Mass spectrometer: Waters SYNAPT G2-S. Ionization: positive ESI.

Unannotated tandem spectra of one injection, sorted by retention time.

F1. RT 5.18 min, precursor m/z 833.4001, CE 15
-----
- 256.829, Intensität 100
- 447.498, Intensität 89
- 681.820, Intensität 72
- 666.108, Intensität 60
- 574.110, Intensität 58
- 702.611, Intensität 57
- 245.914, Intensität 52
- 458.232, Intensität 49
- 773.834, Intensität 48
- 202.836, Intensität 46
-----

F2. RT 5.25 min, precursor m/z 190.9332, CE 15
-----
- 115.057, Intensität 100
- 135.047, Intensität 98
- 103.056, Intensität 87
- 143.163, Intensität 48
- 104.050, Intensität 36
- 138.175, Intensität 32
-----

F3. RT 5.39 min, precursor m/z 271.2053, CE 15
-----
- 133.066, Intensität 100
- 132.907, Intensität 68
- 123.043, Intensität 61
- 222.100, Intensität 61
- 198.933, Intensität 59
- 115.054, Intensität 49
- 157.057, Intensität 48
- 173.028, Intensität 46
- 149.060, Intensität 43
- 171.139, Intensität 43
-----

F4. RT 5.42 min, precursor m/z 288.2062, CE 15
-----
- 274.307, Intensität 100
- 210.874, Intensität 98
- 145.105, Intensität 97
- 209.872, Intensität 92
- 194.204, Intensität 87
- 128.946, Intensität 82
- 144.101, Intensität 77
- 163.006, Intensität 75
- 108.089, Intensität 73
- 288.207, Intensität 70
-----

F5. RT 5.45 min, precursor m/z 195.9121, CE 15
-----
- 113.964, Intensität 100
- 117.072, Intensität 72
- 126.125, Intensität 46
- 165.071, Intensität 38
- 108.977, Intensität 33
- 152.063, Intensität 31
- 121.004, Intensität 29
- 139.036, Intensität 27
- 170.098, Intensität 22
- 117.934, Intensität 21
-----

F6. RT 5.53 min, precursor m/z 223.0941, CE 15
-----
- 149.905, Intensität 100
- 106.041, Intensität 81
- 155.083, Intensität 60
- 136.913, Intensität 55
- 176.991, Intensität 55
- 118.921, Intensität 52
- 150.919, Intensität 50
- 149.911, Intensität 45
- 142.076, Intensität 45
- 203.187, Intensität 45
-----

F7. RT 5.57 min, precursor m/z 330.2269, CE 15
-----
- 330.224, Intensität 100
- 253.144, Intensität 39
- 129.071, Intensität 34
- 181.064, Intensität 32
- 118.079, Intensität 27
- 144.104, Intensität 27
- 147.044, Intensität 24
- 180.027, Intensität 24
- 217.088, Intensität 23
- 169.126, Intensität 22
-----

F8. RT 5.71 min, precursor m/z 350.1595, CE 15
-----
- 125.023, Intensität 100
- 207.065, Intensität 37
- 209.047, Intensität 32
- 189.058, Intensität 29
- 189.235, Intensität 28
- 344.722, Intensität 28
- 297.968, Intensität 25
- 154.101, Intensität 24
- 185.069, Intensität 24
- 126.026, Intensität 24
-----

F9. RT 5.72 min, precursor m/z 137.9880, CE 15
-----
- 100.956, Intensität 100
- 115.056, Intensität 82
-----

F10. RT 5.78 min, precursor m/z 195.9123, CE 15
-----
- 176.068, Intensität 100
- 182.074, Intensität 92
- 115.968, Intensität 78
- 156.955, Intensität 61
- 144.095, Intensität 58
- 138.066, Intensität 53
- 116.926, Intensität 42
- 152.066, Intensität 42
- 141.073, Intensität 39
-----

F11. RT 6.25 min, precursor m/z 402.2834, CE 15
-----
- 321.111, Intensität 100
- 215.045, Intensität 56
- 228.140, Intensität 53
- 159.043, Intensität 52
- 108.053, Intensität 51
- 153.072, Intensität 50
- 144.998, Intensität 49
- 225.184, Intensität 49
- 240.067, Intensität 45
- 191.093, Intensität 44
-----

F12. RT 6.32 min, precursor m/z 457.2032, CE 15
-----
- 281.169, Intensität 100
- 281.176, Intensität 76
- 282.176, Intensität 45
- 457.203, Intensität 27
- 201.057, Intensität 19
- 205.156, Intensität 12
- 283.105, Intensität 12
- 281.208, Intensität 11
- 285.173, Intensität 11
- 137.080, Intensität 10
-----

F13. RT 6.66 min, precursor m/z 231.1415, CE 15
-----
- 133.064, Intensität 100
- 107.085, Intensität 100
- 170.075, Intensität 93
- 122.979, Intensität 68
- 105.070, Intensität 63
- 121.077, Intensität 63
- 128.063, Intensität 62
- 140.018, Intensität 62
- 135.116, Intensität 58
- 177.091, Intensität 56
-----

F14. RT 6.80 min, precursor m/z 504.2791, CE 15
-----
- 329.172, Intensität 100
- 330.175, Intensität 20
- 504.280, Intensität 10
- 330.182, Intensität 6
-----

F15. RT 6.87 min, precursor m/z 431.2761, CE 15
-----
- 431.279, Intensität 100
- 127.954, Intensität 91
- 227.179, Intensität 83
- 157.101, Intensität 82
- 113.939, Intensität 67
- 187.001, Intensität 67
- 165.093, Intensität 64
- 145.100, Intensität 59
- 231.064, Intensität 57
- 289.103, Intensität 55
-----

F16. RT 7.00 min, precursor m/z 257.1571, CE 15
-----
- 134.992, Intensität 100
- 226.037, Intensität 89
- 184.125, Intensität 82
- 195.797, Intensität 82
- 129.073, Intensität 77
- 109.068, Intensität 68
- 167.087, Intensität 55
- 201.161, Intensität 54
- 188.036, Intensität 51
- 102.937, Intensität 48
-----

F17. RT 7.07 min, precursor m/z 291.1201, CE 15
-----
- 117.109, Intensität 100
- 131.088, Intensität 48
- 108.047, Intensität 46
- 255.213, Intensität 33
- 143.088, Intensität 33
- 154.079, Intensität 32
- 174.061, Intensität 32
- 178.819, Intensität 30
- 105.069, Intensität 28
- 235.147, Intensität 28
-----

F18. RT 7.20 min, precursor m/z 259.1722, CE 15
-----
- 249.167, Intensität 100
- 161.136, Intensität 92
- 146.070, Intensität 83
- 116.058, Intensität 69
- 133.028, Intensität 62
- 137.087, Intensität 62
- 147.114, Intensität 62
- 115.054, Intensität 58
- 145.102, Intensität 54
- 223.065, Intensität 54
-----

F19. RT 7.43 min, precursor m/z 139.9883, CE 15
-----
- 117.936, Intensität 100
- 100.955, Intensität 65
-----

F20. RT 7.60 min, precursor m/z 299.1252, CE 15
-----
- 299.125, Intensität 100
- 254.017, Intensität 43
- 290.733, Intensität 41
- 266.267, Intensität 37
- 168.088, Intensität 34
- 269.042, Intensität 33
- 158.079, Intensität 30
- 197.891, Intensität 30
- 232.861, Intensität 29
- 243.941, Intensität 27
-----

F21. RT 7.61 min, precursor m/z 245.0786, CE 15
-----
- 179.086, Intensität 100
- 128.062, Intensität 67
- 160.091, Intensität 67
- 158.975, Intensität 58
- 157.978, Intensität 46
- 169.101, Intensität 42
- 145.083, Intensität 38
- 105.070, Intensität 35
- 131.048, Intensität 35
- 229.835, Intensität 35
-----

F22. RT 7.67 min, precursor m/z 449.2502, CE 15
-----
- 449.252, Intensität 100
- 431.237, Intensität 14
- 340.307, Intensität 12
- 432.254, Intensität 12
- 347.143, Intensität 12
- 145.103, Intensität 11
- 118.986, Intensität 9
- 148.119, Intensität 9
- 418.378, Intensität 8
- 196.944, Intensität 8
-----

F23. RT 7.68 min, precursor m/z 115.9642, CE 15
-----
- 108.288, Intensität 100
-----

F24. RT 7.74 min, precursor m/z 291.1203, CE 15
-----
- 125.071, Intensität 100
- 209.130, Intensität 84
- 191.118, Intensität 49
- 208.142, Intensität 45
- 126.055, Intensität 44
- 108.045, Intensität 22
- 109.048, Intensität 17
- 210.132, Intensität 15
- 134.060, Intensität 14
- 150.063, Intensität 12
-----

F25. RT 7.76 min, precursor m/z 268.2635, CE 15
-----
- 108.067, Intensität 100
- 182.096, Intensität 70
- 181.019, Intensität 65
- 254.058, Intensität 57
- 212.117, Intensität 41
- 157.106, Intensität 35
- 127.051, Intensität 33
- 183.118, Intensität 33
- 210.092, Intensität 31
- 242.126, Intensität 31
-----

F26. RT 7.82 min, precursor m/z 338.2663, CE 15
-----
- 338.267, Intensität 100
- 278.080, Intensität 56
- 206.872, Intensität 46
- 237.819, Intensität 46
- 254.245, Intensität 44
- 207.924, Intensität 43
- 183.026, Intensität 41
- 226.083, Intensität 39
- 311.788, Intensität 39
- 151.923, Intensität 34
-----

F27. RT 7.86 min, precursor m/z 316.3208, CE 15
-----
- 316.318, Intensität 100
- 285.819, Intensität 13
- 292.745, Intensität 8
- 122.062, Intensität 7
- 106.090, Intensität 6
- 133.066, Intensität 6
- 301.295, Intensität 5
- 221.984, Intensität 4
- 256.167, Intensität 4
- 186.135, Intensität 4
-----

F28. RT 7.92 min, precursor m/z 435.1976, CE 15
-----
- 259.167, Intensität 100
- 435.192, Intensität 73
- 404.299, Intensität 68
- 327.800, Intensität 64
- 197.785, Intensität 57
- 400.907, Intensität 56
- 199.021, Intensität 52
- 241.027, Intensität 51
- 343.970, Intensität 51
- 254.965, Intensität 47
-----

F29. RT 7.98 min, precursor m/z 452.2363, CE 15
-----
- 452.231, Intensität 100
- 253.137, Intensität 96
- 133.130, Intensität 71
- 361.396, Intensität 68
- 366.077, Intensität 68
- 111.960, Intensität 64
- 441.944, Intensität 62
- 375.219, Intensität 61
- 395.315, Intensität 61
- 325.056, Intensität 56
-----

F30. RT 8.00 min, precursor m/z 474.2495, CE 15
-----
- 474.244, Intensität 100
- 474.257, Intensität 57
- 437.939, Intensität 52
- 224.191, Intensität 43
- 255.143, Intensität 35
- 157.104, Intensität 34
- 393.176, Intensität 30
- 460.050, Intensität 30
- 102.065, Intensität 28
- 385.152, Intensität 28
-----

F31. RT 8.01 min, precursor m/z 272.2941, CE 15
-----
- 230.142, Intensität 100
- 144.093, Intensität 88
- 133.101, Intensität 82
- 146.921, Intensität 73
- 151.904, Intensität 70
- 153.865, Intensität 67
- 173.907, Intensität 64
- 175.903, Intensität 61
- 230.121, Intensität 58
- 134.972, Intensität 52
-----

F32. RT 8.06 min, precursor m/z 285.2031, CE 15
-----
- 170.054, Intensität 100
- 268.939, Intensität 60
- 159.016, Intensität 58
- 203.878, Intensität 55
- 285.204, Intensität 54
- 134.892, Intensität 53
- 207.863, Intensität 53
- 151.871, Intensität 49
- 272.828, Intensität 48
- 119.087, Intensität 45
-----

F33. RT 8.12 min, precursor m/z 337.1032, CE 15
-----
- 337.103, Intensität 100
- 283.159, Intensität 63
- 277.932, Intensität 52
- 289.764, Intensität 49
- 114.949, Intensität 41
- 318.224, Intensität 40
- 287.337, Intensität 38
- 328.766, Intensität 38
- 156.110, Intensität 36
- 136.877, Intensität 35
-----

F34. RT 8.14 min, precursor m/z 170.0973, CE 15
-----
- 170.094, Intensität 100
- 127.055, Intensität 69
- 131.074, Intensität 63
- 118.042, Intensität 48
- 152.063, Intensität 34
- 132.056, Intensität 31
- 131.070, Intensität 24
-----

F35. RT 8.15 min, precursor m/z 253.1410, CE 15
-----
- 132.061, Intensität 100
- 207.112, Intensität 67
- 225.140, Intensität 52
- 194.078, Intensität 48
- 199.066, Intensität 42
- 134.061, Intensität 40
- 199.131, Intensität 40
- 208.087, Intensität 40
- 167.870, Intensität 35
- 183.094, Intensität 33
-----

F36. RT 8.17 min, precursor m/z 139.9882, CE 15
-----
- 136.833, Intensität 100
- 106.118, Intensität 42
- 116.862, Intensität 38
- 114.858, Intensität 32
- 115.134, Intensität 30
-----

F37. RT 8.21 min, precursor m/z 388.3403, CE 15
-----
- 269.247, Intensität 100
- 270.251, Intensität 20
- 269.701, Intensität 10
- 149.027, Intensität 10
- 315.214, Intensität 8
- 109.001, Intensität 7
- 229.865, Intensität 6
- 388.344, Intensität 6
- 112.895, Intensität 5
- 224.145, Intensität 5
-----

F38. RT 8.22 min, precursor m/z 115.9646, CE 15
-----
- 112.969, Intensität 100
- 112.830, Intensität 65
- 111.706, Intensität 65
-----

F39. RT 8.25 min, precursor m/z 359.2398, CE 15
-----
- 359.239, Intensität 100
- 311.768, Intensität 1
- 173.088, Intensität 1
- 292.012, Intensität 1
- 328.387, Intensität 1
- 130.878, Intensität 1
- 289.243, Intensität 1
- 298.309, Intensität 1
- 341.197, Intensität 1
- 181.969, Intensität 1
-----

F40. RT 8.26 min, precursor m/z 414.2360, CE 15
-----
- 414.238, Intensität 100
- 318.955, Intensität 90
- 317.332, Intensität 19
- 383.276, Intensität 18
- 302.141, Intensität 13
- 320.784, Intensität 12
- 369.052, Intensität 12
- 396.222, Intensität 12
- 377.101, Intensität 11
- 331.173, Intensität 11
-----

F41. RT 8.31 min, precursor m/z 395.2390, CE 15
-----
- 395.239, Intensität 100
- 390.740, Intensität 33
- 249.953, Intensität 21
- 130.907, Intensität 18
- 118.997, Intensität 18
- 292.144, Intensität 17
- 337.981, Intensität 16
- 341.792, Intensität 16
- 304.999, Intensität 15
- 126.976, Intensität 14
-----

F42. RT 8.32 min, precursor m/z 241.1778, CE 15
-----
- 148.815, Intensität 100
- 214.894, Intensität 79
- 166.997, Intensität 74
- 190.167, Intensität 68
- 158.899, Intensität 56
- 113.983, Intensität 41
-----

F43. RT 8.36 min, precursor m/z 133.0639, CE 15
-----
- 133.062, Intensität 100
- 117.961, Intensität 40
- 104.953, Intensität 35
-----

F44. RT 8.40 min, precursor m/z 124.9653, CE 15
-----
- 124.967, Intensität 100
- 112.040, Intensität 71
-----

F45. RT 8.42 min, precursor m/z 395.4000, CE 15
-----
- 102.092, Intensität 100
- 261.032, Intensität 97
- 109.101, Intensität 90
- 270.080, Intensität 83
- 395.399, Intensität 83
- 372.953, Intensität 77
- 123.105, Intensität 70
- 274.117, Intensität 70
- 322.313, Intensität 70
- 157.067, Intensität 67
-----

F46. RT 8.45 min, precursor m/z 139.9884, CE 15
-----
- 117.923, Intensität 100
- 108.864, Intensität 77
- 115.974, Intensität 70
- 119.139, Intensität 59
- 136.835, Intensität 57
- 101.863, Intensität 50
- 128.053, Intensität 50
-----

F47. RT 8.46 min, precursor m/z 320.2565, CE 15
-----
- 141.074, Intensität 100
- 149.044, Intensität 68
- 318.178, Intensität 40
- 108.080, Intensität 34
- 280.099, Intensität 34
- 184.888, Intensität 32
- 169.869, Intensität 30
- 180.790, Intensität 30
-----

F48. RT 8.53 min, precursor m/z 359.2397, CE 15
-----
- 359.239, Intensität 100
- 317.155, Intensität 16
- 311.720, Intensität 15
- 156.047, Intensität 10
- 319.871, Intensität 10
- 275.103, Intensität 9
- 204.975, Intensität 9
- 227.119, Intensität 8
- 195.090, Intensität 7
- 247.905, Intensität 7
-----

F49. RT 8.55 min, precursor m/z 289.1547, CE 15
-----
- 186.103, Intensität 100
- 158.098, Intensität 65
- 153.096, Intensität 59
- 117.072, Intensität 57
- 228.092, Intensität 51
- 111.079, Intensität 49
- 222.828, Intensität 49
- 168.098, Intensität 47
- 250.173, Intensität 47
- 145.008, Intensität 47
-----

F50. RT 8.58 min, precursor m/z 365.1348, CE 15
-----
- 365.139, Intensität 100
- 306.793, Intensität 51
- 329.754, Intensität 49
- 319.920, Intensität 37
- 320.049, Intensität 33
- 160.029, Intensität 31
- 224.191, Intensität 31
- 252.980, Intensität 27
- 311.362, Intensität 25
- 109.867, Intensität 24
-----

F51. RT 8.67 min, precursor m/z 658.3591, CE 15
-----
- 658.368, Intensität 100
- 462.740, Intensität 43
- 386.177, Intensität 38
- 362.751, Intensität 31
- 373.963, Intensität 30
- 466.349, Intensität 29
- 435.654, Intensität 28
- 462.688, Intensität 25
- 580.684, Intensität 22
- 355.081, Intensität 21
-----

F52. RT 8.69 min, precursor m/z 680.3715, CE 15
-----
- 331.851, Intensität 100
- 617.592, Intensität 91
- 464.999, Intensität 89
- 164.920, Intensität 77
- 627.844, Intensität 74
- 346.793, Intensität 69
- 340.792, Intensität 63
- 406.839, Intensität 63
- 526.737, Intensität 63
- 598.750, Intensität 60
-----

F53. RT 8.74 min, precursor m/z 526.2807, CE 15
-----
- 149.195, Intensität 100
- 526.282, Intensität 92
- 198.977, Intensität 87
- 384.845, Intensität 70
- 179.001, Intensität 68
- 491.840, Intensität 62
- 517.409, Intensität 62
- 437.427, Intensität 60
- 393.214, Intensität 58
- 415.200, Intensität 57
-----

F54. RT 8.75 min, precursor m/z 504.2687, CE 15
-----
- 504.269, Intensität 100
- 432.299, Intensität 28
- 102.092, Intensität 25
- 232.037, Intensität 25
- 350.854, Intensität 25
- 348.312, Intensität 19
- 383.704, Intensität 19
- 306.889, Intensität 17
- 424.217, Intensität 17
- 184.891, Intensität 17
-----

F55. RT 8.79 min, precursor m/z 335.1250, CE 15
-----
- 335.125, Intensität 100
- 318.255, Intensität 7
- 311.907, Intensität 7
- 136.992, Intensität 4
- 279.062, Intensität 4
- 168.080, Intensität 4
- 236.822, Intensität 4
- 173.065, Intensität 3
- 253.836, Intensität 3
- 195.082, Intensität 3
-----

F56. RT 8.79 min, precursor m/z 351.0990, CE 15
-----
- 340.682, Intensität 100
- 217.079, Intensität 83
- 155.086, Intensität 70
- 136.971, Intensität 63
- 163.045, Intensität 57
- 284.056, Intensität 43
- 164.914, Intensität 37
- 186.915, Intensität 33
- 273.065, Intensität 33
- 311.197, Intensität 33
-----

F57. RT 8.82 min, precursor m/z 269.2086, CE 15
-----
- 109.105, Intensität 100
- 131.086, Intensität 68
- 137.107, Intensität 56
- 146.978, Intensität 46
- 154.121, Intensität 46
- 225.842, Intensität 46
- 135.082, Intensität 42
- 251.079, Intensität 39
- 169.102, Intensität 28
- 130.050, Intensität 26
-----

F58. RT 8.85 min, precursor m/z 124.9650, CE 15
-----
- 104.070, Intensität 100
- 104.877, Intensität 64
- 121.959, Intensität 44
- 117.084, Intensität 37
- 120.109, Intensität 37
- 121.845, Intensität 35
-----

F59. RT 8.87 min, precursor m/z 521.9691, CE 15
-----
- 184.895, Intensität 100
- 184.888, Intensität 86
- 481.581, Intensität 73
- 521.968, Intensität 67
- 452.091, Intensität 66
- 142.939, Intensität 64
- 463.224, Intensität 55
- 306.884, Intensität 53
- 126.098, Intensität 50
- 320.792, Intensität 50
-----

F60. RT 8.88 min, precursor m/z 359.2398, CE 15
-----
- 359.241, Intensität 100
- 130.063, Intensität 11
- 345.227, Intensität 8
- 105.000, Intensität 7
- 125.059, Intensität 7
- 177.021, Intensität 6
- 263.835, Intensität 5
- 264.160, Intensität 4
-----

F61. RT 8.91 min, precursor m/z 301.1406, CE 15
-----
- 113.013, Intensität 100
- 251.887, Intensität 85
- 173.922, Intensität 84
- 247.119, Intensität 74
- 295.248, Intensität 65
- 129.871, Intensität 60
- 117.141, Intensität 58
- 110.979, Intensität 56
- 261.867, Intensität 55
- 124.986, Intensität 48
-----

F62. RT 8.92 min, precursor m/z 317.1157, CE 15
-----
- 194.843, Intensität 100
- 294.886, Intensität 90
- 256.144, Intensität 88
- 121.031, Intensität 74
- 178.964, Intensität 69
- 262.155, Intensität 69
- 279.918, Intensität 55
- 230.183, Intensität 50
- 103.030, Intensität 45
- 170.117, Intensität 45
-----

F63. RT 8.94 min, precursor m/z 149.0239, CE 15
-----
- 109.077, Intensität 100
- 108.056, Intensität 73
- 147.094, Intensität 53
- 136.014, Intensität 41
- 119.073, Intensität 38
-----

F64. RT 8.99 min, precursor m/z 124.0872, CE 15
-----
- 124.089, Intensität 100
- 106.024, Intensität 54
- 117.876, Intensität 46
- 108.043, Intensität 40
- 114.075, Intensität 28
- 104.089, Intensität 26
- 119.092, Intensität 25
-----

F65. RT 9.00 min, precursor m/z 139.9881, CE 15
-----
- 100.957, Intensität 100
- 117.977, Intensität 94
- 119.836, Intensität 75
- 109.785, Intensität 47
-----

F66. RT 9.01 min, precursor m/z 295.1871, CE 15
-----
- 119.084, Intensität 100
- 213.139, Intensität 75
- 157.043, Intensität 60
- 169.076, Intensität 56
- 250.096, Intensität 56
- 102.091, Intensität 54
- 266.141, Intensität 54
- 253.140, Intensität 49
- 162.968, Intensität 47
- 199.091, Intensität 37
-----

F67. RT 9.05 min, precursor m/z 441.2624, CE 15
-----
- 362.713, Intensität 100
- 441.268, Intensität 61
- 332.379, Intensität 39
- 286.171, Intensität 26
- 249.733, Intensität 22
- 184.889, Intensität 19
- 414.839, Intensität 18
- 310.757, Intensität 17
- 382.720, Intensität 16
- 200.929, Intensität 16
-----

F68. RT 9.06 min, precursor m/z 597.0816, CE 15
-----
- 597.085, Intensität 100
- 315.051, Intensität 65
- 312.334, Intensität 45
- 411.972, Intensität 34
- 342.366, Intensität 31
- 498.666, Intensität 29
- 439.311, Intensität 28
- 461.246, Intensität 27
- 200.863, Intensität 25
- 490.990, Intensität 22
-----

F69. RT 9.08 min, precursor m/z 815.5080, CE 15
-----
- 815.509, Intensität 100
- 693.654, Intensität 3
- 789.256, Intensität 2
- 240.890, Intensität 2
- 629.285, Intensität 2
- 753.783, Intensität 2
- 584.881, Intensität 2
- 732.395, Intensität 2
- 729.398, Intensität 2
- 124.096, Intensität 2
-----

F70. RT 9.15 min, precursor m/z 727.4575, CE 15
-----
- 727.460, Intensität 100
- 579.973, Intensität 6
- 422.051, Intensität 6
- 368.844, Intensität 5
- 644.387, Intensität 4
- 312.001, Intensität 3
- 200.868, Intensität 3
- 340.356, Intensität 3
- 691.737, Intensität 3
- 284.815, Intensität 2
-----

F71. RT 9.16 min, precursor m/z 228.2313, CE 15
-----
- 143.074, Intensität 100
- 123.079, Intensität 83
- 172.111, Intensität 73
- 215.106, Intensität 58
- 142.066, Intensität 50
- 145.899, Intensität 50
- 172.081, Intensität 50
- 142.084, Intensität 43
- 152.062, Intensität 43
- 145.072, Intensität 40
-----

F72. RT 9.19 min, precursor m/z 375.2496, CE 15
-----
- 375.249, Intensität 100
- 322.379, Intensität 5
- 230.044, Intensität 5
- 297.231, Intensität 5
- 149.089, Intensität 4
- 246.268, Intensität 4
- 284.246, Intensität 4
- 297.107, Intensität 4
- 187.210, Intensität 4
- 109.104, Intensität 4
-----

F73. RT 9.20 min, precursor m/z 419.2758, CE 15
-----
- 419.274, Intensität 100
- 302.183, Intensität 4
- 359.254, Intensität 4
- 399.246, Intensität 4
- 358.154, Intensität 4
- 216.843, Intensität 4
- 351.178, Intensität 4
- 293.190, Intensität 4
- 171.061, Intensität 3
- 384.753, Intensität 3
-----

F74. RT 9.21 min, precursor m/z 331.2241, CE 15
-----
- 226.083, Intensität 100
- 238.274, Intensität 96
- 216.030, Intensität 89
- 265.140, Intensität 89
- 213.117, Intensität 86
- 143.853, Intensität 82
- 216.841, Intensität 82
- 303.213, Intensität 82
- 139.009, Intensität 71
- 140.143, Intensität 68
-----

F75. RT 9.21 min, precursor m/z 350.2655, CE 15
-----
- 197.193, Intensität 100
- 304.261, Intensität 75
- 263.164, Intensität 69
- 231.122, Intensität 47
- 224.147, Intensität 43
- 180.942, Intensität 41
- 184.090, Intensität 41
- 124.991, Intensität 39
- 277.886, Intensität 39
- 306.678, Intensität 39
-----

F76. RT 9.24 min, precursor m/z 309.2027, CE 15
-----
- 309.203, Intensität 100
- 162.018, Intensität 47
- 304.300, Intensität 47
- 113.124, Intensität 47
- 115.865, Intensität 43
- 286.134, Intensität 43
- 249.141, Intensität 38
- 278.162, Intensität 37
- 232.121, Intensität 36
- 240.160, Intensität 36
-----

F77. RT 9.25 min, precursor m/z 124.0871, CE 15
-----
- 104.552, Intensität 100
- 100.670, Intensität 38
-----

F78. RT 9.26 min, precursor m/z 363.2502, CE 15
-----
- 221.075, Intensität 100
- 167.035, Intensität 91
- 104.995, Intensität 58
- 251.127, Intensität 51
- 250.134, Intensität 45
- 117.070, Intensität 43
- 159.188, Intensität 42
- 196.089, Intensität 36
- 198.930, Intensität 36
- 233.159, Intensität 36
-----

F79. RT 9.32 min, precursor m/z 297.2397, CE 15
-----
- 293.719, Intensität 100
- 297.241, Intensität 96
- 126.926, Intensität 55
- 100.970, Intensität 46
- 273.251, Intensität 39
- 227.135, Intensität 37
- 284.336, Intensität 35
- 223.751, Intensität 33
- 257.190, Intensität 33
- 141.077, Intensität 33
-----

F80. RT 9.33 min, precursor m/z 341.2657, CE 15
-----
- 341.265, Intensität 100
- 240.233, Intensität 7
- 151.978, Intensität 7
- 148.849, Intensität 5
- 263.317, Intensität 4
- 277.118, Intensität 4
- 165.980, Intensität 4
- 207.111, Intensität 4
- 165.037, Intensität 4
- 252.195, Intensität 4
-----

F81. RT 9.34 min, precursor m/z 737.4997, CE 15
-----
- 737.497, Intensität 100
- 669.678, Intensität 2
- 512.150, Intensität 2
- 704.872, Intensität 2
- 539.329, Intensität 2
- 147.004, Intensität 2
- 106.951, Intensität 2
- 260.862, Intensität 2
- 564.509, Intensität 2
- 358.747, Intensität 1
-----

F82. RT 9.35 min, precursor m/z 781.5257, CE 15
-----
- 585.459, Intensität 100
- 404.769, Intensität 65
- 748.499, Intensität 62
- 737.319, Intensität 58
- 510.458, Intensität 51
- 736.325, Intensität 51
- 543.662, Intensität 49
- 745.488, Intensität 45
- 582.654, Intensität 43
- 745.853, Intensität 43
-----

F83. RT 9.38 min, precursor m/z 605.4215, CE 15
-----
- 605.421, Intensität 100
- 341.138, Intensität 1
- 353.158, Intensität 1
- 601.509, Intensität 1
- 209.824, Intensität 1
- 397.010, Intensität 1
- 237.868, Intensität 1
- 490.957, Intensität 1
- 204.823, Intensität 1
- 430.269, Intensität 1
-----

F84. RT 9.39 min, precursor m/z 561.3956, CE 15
-----
- 561.396, Intensität 100
- 561.594, Intensität 1
-----

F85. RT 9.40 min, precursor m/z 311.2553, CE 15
-----
- 311.260, Intensität 100
- 311.251, Intensität 56
- 172.873, Intensität 22
- 149.022, Intensität 19
- 227.123, Intensität 19
- 293.748, Intensität 19
- 266.019, Intensität 17
- 131.981, Intensität 16
- 217.127, Intensität 14
- 267.194, Intensität 14
-----

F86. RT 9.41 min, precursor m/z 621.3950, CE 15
-----
- 273.742, Intensität 100
- 216.836, Intensität 45
- 381.134, Intensität 41
- 621.387, Intensität 39
- 455.854, Intensität 27
- 151.023, Intensität 25
- 560.842, Intensität 24
- 555.283, Intensität 23
- 612.291, Intensität 18
- 166.039, Intensität 17
-----

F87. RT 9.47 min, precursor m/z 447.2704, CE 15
-----
- 447.271, Intensität 100
- 284.073, Intensität 13
- 437.049, Intensität 5
- 242.063, Intensität 4
- 311.130, Intensität 4
- 431.277, Intensität 4
- 401.268, Intensität 3
- 142.939, Intensität 3
- 184.894, Intensität 2
- 132.004, Intensität 2
-----

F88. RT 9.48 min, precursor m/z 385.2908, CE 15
-----
- 385.292, Intensität 100
- 184.889, Intensität 31
- 309.302, Intensität 13
- 287.255, Intensität 12
- 228.116, Intensität 11
- 345.126, Intensität 11
- 216.843, Intensität 10
- 200.862, Intensität 10
- 233.118, Intensität 10
- 237.142, Intensität 10
-----

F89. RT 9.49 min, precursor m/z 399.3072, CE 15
-----
- 399.306, Intensität 100
- 283.266, Intensität 12
- 283.258, Intensität 7
- 343.131, Intensität 5
- 217.838, Intensität 5
- 252.070, Intensität 4
- 141.979, Intensität 4
- 312.079, Intensität 3
- 270.335, Intensität 3
- 134.073, Intensität 3
-----

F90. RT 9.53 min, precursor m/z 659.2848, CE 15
-----
- 659.289, Intensität 100
- 659.276, Intensität 50
- 301.074, Intensität 17
- 100.855, Intensität 13
- 389.205, Intensität 8
- 606.498, Intensität 8
- 401.926, Intensität 8
- 517.245, Intensität 7
- 646.078, Intensität 7
- 455.341, Intensität 7
-----

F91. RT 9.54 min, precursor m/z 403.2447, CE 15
-----
- 403.246, Intensität 100
- 295.086, Intensität 67
- 283.262, Intensität 51
- 351.150, Intensität 41
- 154.080, Intensität 28
- 283.267, Intensität 24
- 325.964, Intensität 20
- 147.104, Intensität 17
- 331.203, Intensität 17
- 200.859, Intensität 16
-----

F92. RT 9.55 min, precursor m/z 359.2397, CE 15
-----
- 359.238, Intensität 100
- 345.227, Intensität 19
- 300.209, Intensität 7
- 233.815, Intensität 7
- 150.038, Intensität 6
- 240.198, Intensität 6
- 178.080, Intensität 5
- 318.143, Intensität 5
- 341.362, Intensität 5
- 164.934, Intensität 4
-----

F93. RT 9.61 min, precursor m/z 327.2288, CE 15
-----
- 186.222, Intensität 100
- 148.091, Intensität 54
- 268.142, Intensität 45
- 239.129, Intensität 38
- 233.223, Intensität 35
- 228.131, Intensität 34
- 184.892, Intensität 32
- 281.135, Intensität 31
- 324.173, Intensität 30
- 167.866, Intensität 28
-----

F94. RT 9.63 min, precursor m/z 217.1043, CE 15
-----
- 159.093, Intensität 100
- 115.045, Intensität 90
- 161.100, Intensität 60
- 134.099, Intensität 55
- 132.043, Intensität 53
- 144.071, Intensität 53
- 163.076, Intensität 52
- 143.071, Intensität 48
- 174.131, Intensität 47
- 115.056, Intensität 34
-----

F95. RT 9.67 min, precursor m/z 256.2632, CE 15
-----
- 256.262, Intensität 100
- 160.087, Intensität 37
- 198.130, Intensität 36
- 144.070, Intensität 33
- 170.115, Intensität 30
- 188.114, Intensität 24
- 130.063, Intensität 23
- 241.109, Intensität 20
- 185.105, Intensität 20
- 128.049, Intensität 19
-----

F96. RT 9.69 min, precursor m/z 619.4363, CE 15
-----
- 619.432, Intensität 100
- 505.271, Intensität 27
- 216.834, Intensität 24
- 332.738, Intensität 23
- 553.122, Intensität 19
- 581.733, Intensität 18
- 224.882, Intensität 16
- 504.672, Intensität 16
- 324.146, Intensität 16
- 518.189, Intensität 16
-----

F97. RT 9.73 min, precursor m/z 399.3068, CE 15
-----
- 399.307, Intensität 100
- 283.257, Intensität 11
- 341.195, Intensität 7
- 301.195, Intensität 6
- 216.834, Intensität 5
- 313.359, Intensität 5
- 311.291, Intensität 5
- 361.165, Intensität 4
- 237.125, Intensität 4
- 224.168, Intensität 3
-----

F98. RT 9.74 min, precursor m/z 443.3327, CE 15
-----
- 443.331, Intensität 100
- 170.943, Intensität 18
- 174.941, Intensität 17
- 184.888, Intensität 16
- 441.269, Intensität 15
- 142.933, Intensität 15
- 374.122, Intensität 13
- 218.110, Intensität 12
- 317.839, Intensität 12
- 263.764, Intensität 11
-----

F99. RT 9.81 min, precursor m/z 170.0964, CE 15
-----
- 170.094, Intensität 100
- 128.062, Intensität 57
- 115.051, Intensität 38
- 101.140, Intensität 30
- 141.061, Intensität 29
- 157.076, Intensität 26
- 131.059, Intensität 25
- 132.081, Intensität 24
- 158.097, Intensität 24
- 156.053, Intensität 21
-----

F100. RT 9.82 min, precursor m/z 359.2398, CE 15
-----
- 359.240, Intensität 100
- 174.055, Intensität 4
- 225.033, Intensität 4
- 226.008, Intensität 4
- 277.165, Intensität 4
- 301.109, Intensität 4
- 264.709, Intensität 4
- 180.959, Intensität 3
- 333.782, Intensität 3
- 119.084, Intensität 3
-----
